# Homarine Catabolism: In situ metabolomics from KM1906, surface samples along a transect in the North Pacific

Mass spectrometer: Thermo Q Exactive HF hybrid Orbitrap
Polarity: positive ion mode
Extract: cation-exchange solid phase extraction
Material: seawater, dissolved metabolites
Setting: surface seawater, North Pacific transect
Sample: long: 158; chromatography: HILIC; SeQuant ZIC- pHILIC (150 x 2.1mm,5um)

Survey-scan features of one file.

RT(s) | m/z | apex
185 | 169.122 | 1.8e4
185 | 111.081 | 1.6e4
186 | 148.097 | 2.0e4
187 | 91.051 | 2.4e4
187 | 314.148 | 1.9e4
188 | 141.114 | 7.0e4
188 | 107.086 | 2.1e4
188 | 210.113 | 2.0e4
189 | 151.112 | 1.5e4
190 | 340.349 | 2.1e4
190 | 202.144 | 1.6e4
190 | 154.134 | 1.5e4
191 | 188.128 | 4.2e4
191 | 197.129 | 2.0e4
192 | 211.200 | 1.6e4
192 | 189.149 | 1.5e4
194 | 126.066 | 2.0e4
194 | 227.308 | 1.9e4
194 | 60.058 | 1.8e4
194 | 148.097 | 1.6e4
194 | 111.081 | 1.6e4
195 | 65.027 | 1.8e4
195 | 422.870 | 1.6e4
196 | 150.128 | 1.9e4
196 | 278.212 | 1.5e4
196 | 323.270 | 1.5e4
196 | 153.066 | 1.6e4
197 | 73.085 | 3.5e4
197 | 289.249 | 2.3e4
199 | 438.905 | 2.0e4
199 | 288.253 | 1.7e4
199 | 227.309 | 1.6e4
200 | 140.082 | 1.8e4
200 | 278.903 | 1.8e4
200 | 78.956 | 1.7e4
200 | 343.154 | 1.5e4
201 | 268.155 | 1.7e4
202 | 113.071 | 3.5e4
204 | 138.055 | 3.0e4
205 | 212.165 | 1.6e4
